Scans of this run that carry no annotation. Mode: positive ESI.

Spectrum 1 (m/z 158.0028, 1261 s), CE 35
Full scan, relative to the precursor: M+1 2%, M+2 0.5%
{"peakList": [[107.0213,29],[117.0495,100]]}

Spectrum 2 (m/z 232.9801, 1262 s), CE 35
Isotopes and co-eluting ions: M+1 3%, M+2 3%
{"peakList": [[176.9747,7],[191.8297,100],[194.9592,4],[209.8448,19],[218.0181,17]]}

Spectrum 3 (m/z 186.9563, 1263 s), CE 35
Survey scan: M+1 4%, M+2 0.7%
{"peakList": [[97.0503,17],[115.0303,27],[124.9865,22],[129.0127,8],[143.0349,20],[145.9822,100],[163.8909,9]]}

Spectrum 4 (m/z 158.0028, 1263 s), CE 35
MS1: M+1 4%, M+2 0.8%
{"peakList": [[107.0624,28],[117.0634,100]]}

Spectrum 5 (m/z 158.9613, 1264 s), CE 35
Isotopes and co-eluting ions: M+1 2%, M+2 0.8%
{"peakList": [[97.0354,100],[114.9626,18],[117.0691,13],[118.0160,7],[128.9555,6]]}

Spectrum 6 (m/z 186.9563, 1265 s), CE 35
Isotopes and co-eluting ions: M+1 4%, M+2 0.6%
{"peakList": [[97.0520,18],[114.9996,29],[124.9838,24],[129.0134,9],[143.0366,20],[145.9928,100],[163.8896,9]]}

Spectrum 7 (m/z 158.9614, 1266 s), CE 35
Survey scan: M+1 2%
{"peakList": [[97.0424,100],[107.0618,7],[114.9624,19],[117.0556,24],[118.0641,7],[128.9659,8]]}

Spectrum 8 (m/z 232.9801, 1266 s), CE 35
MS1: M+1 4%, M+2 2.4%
{"peakList": [[176.9625,6],[191.8927,100],[209.7820,17],[217.9982,15]]}

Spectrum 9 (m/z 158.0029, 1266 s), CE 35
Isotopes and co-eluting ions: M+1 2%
{"peakList": [[107.0737,26],[117.0657,100]]}

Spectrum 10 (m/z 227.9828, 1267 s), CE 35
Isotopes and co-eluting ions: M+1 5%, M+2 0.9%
{"peakList": [[186.9647,100]]}

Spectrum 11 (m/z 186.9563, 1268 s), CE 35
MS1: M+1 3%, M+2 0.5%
{"peakList": [[97.0454,15],[115.0322,27],[124.9930,22],[129.0432,8],[142.9660,22],[145.9686,100],[163.9725,8]]}

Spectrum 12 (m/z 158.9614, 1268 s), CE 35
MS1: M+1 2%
{"peakList": [[97.0418,100],[107.0422,6],[114.9567,18],[117.0377,21],[118.0371,7],[128.9813,7]]}

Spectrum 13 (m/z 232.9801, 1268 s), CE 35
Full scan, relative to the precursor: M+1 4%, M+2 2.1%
{"peakList": [[177.0578,4],[191.8763,100],[209.7579,17],[217.9753,14]]}

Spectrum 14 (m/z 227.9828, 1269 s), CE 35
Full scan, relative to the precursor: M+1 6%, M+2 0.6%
{"peakList": [[186.9649,100]]}

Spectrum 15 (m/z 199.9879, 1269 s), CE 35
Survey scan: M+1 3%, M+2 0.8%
{"peakList": [[158.9855,100]]}

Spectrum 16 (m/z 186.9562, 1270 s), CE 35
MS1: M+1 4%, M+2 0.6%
{"peakList": [[97.0550,17],[115.0138,27],[124.9820,23],[129.0267,8],[143.0370,20],[145.9836,100],[163.9005,10]]}

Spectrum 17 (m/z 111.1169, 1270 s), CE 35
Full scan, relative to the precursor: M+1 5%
{"peakList": [[89.9952,100],[98.8657,35]]}

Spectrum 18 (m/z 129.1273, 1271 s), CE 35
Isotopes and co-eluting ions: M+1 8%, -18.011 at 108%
{"peakList": [[59.0643,10],[88.1201,8],[97.1017,49],[101.9466,7],[107.9513,25],[111.0130,100],[116.9100,15],[118.1405,7]]}

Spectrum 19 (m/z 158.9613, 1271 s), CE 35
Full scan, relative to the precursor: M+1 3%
{"peakList": [[97.0396,100],[106.9982,6],[114.9811,20],[117.0310,22],[118.0548,9],[129.0094,8]]}

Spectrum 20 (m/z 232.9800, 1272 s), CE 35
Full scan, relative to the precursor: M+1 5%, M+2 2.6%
{"peakList": [[177.0222,5],[191.9006,100],[209.7696,20],[217.9454,15]]}

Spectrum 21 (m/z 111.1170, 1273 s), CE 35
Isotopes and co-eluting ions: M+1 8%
{"peakList": [[88.0932,7],[98.8654,100]]}

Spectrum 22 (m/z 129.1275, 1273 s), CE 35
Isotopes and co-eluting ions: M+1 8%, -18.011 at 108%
{"peakList": [[85.0777,14],[97.1270,50],[108.0746,26],[109.1006,22],[111.1295,100],[112.0974,8],[117.9917,17],[121.1635,7],[125.9592,7]]}

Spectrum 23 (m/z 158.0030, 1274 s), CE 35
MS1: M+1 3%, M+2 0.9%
{"peakList": [[107.0710,30],[117.0270,100]]}

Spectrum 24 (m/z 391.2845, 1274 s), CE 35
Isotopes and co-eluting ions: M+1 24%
{"peakList": [[149.0881,100],[167.0019,20],[278.9250,26]]}

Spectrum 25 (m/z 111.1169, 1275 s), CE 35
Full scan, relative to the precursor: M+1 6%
{"peakList": [[90.0207,100],[98.8600,37]]}

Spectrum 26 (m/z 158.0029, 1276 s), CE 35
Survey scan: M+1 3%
{"peakList": [[107.0602,30],[117.0059,100]]}

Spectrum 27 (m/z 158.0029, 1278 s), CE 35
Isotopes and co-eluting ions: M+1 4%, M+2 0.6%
{"peakList": [[107.0286,29],[117.0648,100]]}

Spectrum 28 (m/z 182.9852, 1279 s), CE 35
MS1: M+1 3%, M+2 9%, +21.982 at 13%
{"peakList": [[123.1155,7],[139.1261,7],[141.9711,100]]}

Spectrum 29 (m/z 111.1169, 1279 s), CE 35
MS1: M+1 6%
{"peakList": [[93.1254,16],[97.0154,100],[102.1095,30],[104.9088,6],[107.0912,5],[107.9391,11]]}

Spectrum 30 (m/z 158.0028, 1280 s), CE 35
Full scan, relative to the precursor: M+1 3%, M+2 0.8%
{"peakList": [[107.0606,27],[117.0614,100]]}

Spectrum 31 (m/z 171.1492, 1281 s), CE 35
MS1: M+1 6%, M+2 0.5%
{"peakList": [[55.0634,5],[73.0460,40],[124.9860,20],[130.1038,82],[143.0471,44],[148.0708,9],[153.1496,100],[155.1952,4],[155.9914,4]]}

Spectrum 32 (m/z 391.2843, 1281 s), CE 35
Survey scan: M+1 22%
{"peakList": [[149.0938,100],[167.1263,24],[259.8703,7],[279.0107,30]]}

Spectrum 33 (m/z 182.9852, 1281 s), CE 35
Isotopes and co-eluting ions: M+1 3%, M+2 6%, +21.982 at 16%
{"peakList": [[123.1398,8],[139.0997,8],[141.9789,100]]}

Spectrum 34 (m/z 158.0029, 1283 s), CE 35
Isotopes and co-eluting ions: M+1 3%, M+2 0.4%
{"peakList": [[107.0305,29],[117.0552,100]]}

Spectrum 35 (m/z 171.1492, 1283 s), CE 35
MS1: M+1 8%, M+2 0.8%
{"peakList": [[112.9526,14],[130.1528,98],[139.1154,7],[143.1442,21],[148.0564,7],[150.1555,10],[151.0141,4],[153.0802,100]]}

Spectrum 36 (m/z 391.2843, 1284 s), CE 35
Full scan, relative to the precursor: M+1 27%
{"peakList": [[149.0504,100],[167.0729,27],[259.9499,9],[278.2462,6],[279.0169,24]]}

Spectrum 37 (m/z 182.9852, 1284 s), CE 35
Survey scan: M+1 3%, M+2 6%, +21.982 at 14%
{"peakList": [[123.1061,6],[139.0405,8],[142.0265,100]]}

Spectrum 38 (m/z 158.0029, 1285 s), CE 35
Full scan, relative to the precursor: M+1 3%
{"peakList": [[107.0546,27],[117.0123,100]]}

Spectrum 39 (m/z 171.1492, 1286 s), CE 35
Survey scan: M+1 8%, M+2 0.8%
{"peakList": [[127.0680,8],[129.1224,10],[130.1428,63],[135.1494,20],[143.1203,29],[148.1191,5],[151.1880,6],[153.0788,100],[154.2021,5],[155.9872,5]]}

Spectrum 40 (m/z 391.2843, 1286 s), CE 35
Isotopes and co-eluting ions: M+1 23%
{"peakList": [[149.0723,100],[167.0832,21],[279.1010,20]]}

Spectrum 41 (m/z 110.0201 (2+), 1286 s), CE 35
{"peakList": [[89.6159,100],[98.4501,31]]}

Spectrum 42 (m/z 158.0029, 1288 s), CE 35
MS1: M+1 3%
{"peakList": [[107.0606,25],[117.0263,100]]}

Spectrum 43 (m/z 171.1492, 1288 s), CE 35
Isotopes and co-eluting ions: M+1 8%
{"peakList": [[83.0829,20],[87.0962,8],[113.1283,27],[125.0974,31],[127.0884,7],[141.0855,9],[143.0816,100],[146.0162,4],[156.0747,23],[157.0690,22]]}

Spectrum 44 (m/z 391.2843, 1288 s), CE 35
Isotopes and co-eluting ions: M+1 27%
{"peakList": [[149.0655,100],[167.0607,22],[278.8528,31]]}

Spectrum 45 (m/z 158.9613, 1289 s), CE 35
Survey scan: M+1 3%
{"peakList": [[97.0630,100],[115.0190,20],[117.0280,11],[117.9963,9],[129.0590,8]]}

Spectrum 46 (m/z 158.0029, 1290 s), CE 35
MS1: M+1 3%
{"peakList": [[107.0656,28],[117.0816,100]]}

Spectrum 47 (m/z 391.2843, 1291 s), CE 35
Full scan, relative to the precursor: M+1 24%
{"peakList": [[149.0965,100],[167.0482,23],[279.1186,24]]}

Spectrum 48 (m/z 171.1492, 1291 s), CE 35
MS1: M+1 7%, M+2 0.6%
{"peakList": [[72.0934,100],[125.1152,8],[129.0867,6],[130.0146,39],[143.0526,9],[153.1206,36],[156.1799,4]]}

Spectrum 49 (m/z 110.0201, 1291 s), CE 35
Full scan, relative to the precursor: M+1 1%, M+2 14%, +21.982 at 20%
{"peakList": [[67.9824,10],[69.0780,44],[78.0325,11],[106.8564,100],[108.1018,12]]}

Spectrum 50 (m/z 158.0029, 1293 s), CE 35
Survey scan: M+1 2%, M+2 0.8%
{"peakList": [[107.0681,29],[117.0238,100]]}

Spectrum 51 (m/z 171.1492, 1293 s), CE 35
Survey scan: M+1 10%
{"peakList": [[101.0688,30],[115.1564,5],[130.1128,91],[143.0595,35],[150.1000,16],[153.1685,100],[161.8305,10]]}

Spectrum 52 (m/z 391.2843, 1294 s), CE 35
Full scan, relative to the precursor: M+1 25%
{"peakList": [[149.0631,100],[167.1162,27],[260.0311,6],[260.8753,5],[279.0392,22]]}

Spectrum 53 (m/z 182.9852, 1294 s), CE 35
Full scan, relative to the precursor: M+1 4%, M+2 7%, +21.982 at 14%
{"peakList": [[139.0323,8],[141.9705,100],[165.1371,4]]}

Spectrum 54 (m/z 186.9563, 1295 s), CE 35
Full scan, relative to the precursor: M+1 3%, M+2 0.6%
{"peakList": [[97.0327,14],[114.9933,28],[125.0187,23],[128.9736,9],[143.0161,19],[145.9568,100],[146.9914,5],[163.8898,10]]}

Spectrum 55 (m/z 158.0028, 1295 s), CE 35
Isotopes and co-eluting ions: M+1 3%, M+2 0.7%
{"peakList": [[107.0123,32],[117.0218,100]]}

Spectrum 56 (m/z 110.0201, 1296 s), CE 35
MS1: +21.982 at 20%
{"peakList": [[89.7311,100],[98.5140,19]]}

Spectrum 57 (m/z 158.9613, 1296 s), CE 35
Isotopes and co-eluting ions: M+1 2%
{"peakList": [[97.0449,100],[115.0035,19],[117.0389,16],[117.9956,10],[129.0264,8]]}

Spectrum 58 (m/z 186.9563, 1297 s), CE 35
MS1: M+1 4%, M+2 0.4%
{"peakList": [[97.0509,17],[115.0000,29],[125.0058,23],[129.0592,9],[143.0912,19],[145.9619,100],[163.9090,9],[169.1547,4]]}

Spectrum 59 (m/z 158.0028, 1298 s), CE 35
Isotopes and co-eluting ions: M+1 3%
{"peakList": [[107.0180,28],[117.0368,100]]}

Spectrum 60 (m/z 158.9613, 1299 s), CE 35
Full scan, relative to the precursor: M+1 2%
{"peakList": [[97.0386,100],[114.9349,21],[117.0513,15],[118.1022,9],[129.0869,8]]}

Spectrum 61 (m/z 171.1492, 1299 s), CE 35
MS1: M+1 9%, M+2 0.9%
{"peakList": [[71.0584,8],[90.9508,5],[107.0401,5],[113.0646,8],[125.1612,13],[129.0344,5],[130.0714,77],[143.1597,25],[153.0942,100],[155.9077,6]]}

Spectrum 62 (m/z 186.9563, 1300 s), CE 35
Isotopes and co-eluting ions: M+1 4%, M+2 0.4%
{"peakList": [[97.0856,17],[115.0118,29],[125.0074,25],[128.9962,9],[143.0318,19],[145.9784,100],[163.9877,9],[169.1232,4]]}

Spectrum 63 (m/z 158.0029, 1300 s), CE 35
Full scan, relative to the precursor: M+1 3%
{"peakList": [[107.0506,26],[117.0412,100]]}

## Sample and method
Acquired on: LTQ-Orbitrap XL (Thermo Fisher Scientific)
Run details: a blank or control run
Project: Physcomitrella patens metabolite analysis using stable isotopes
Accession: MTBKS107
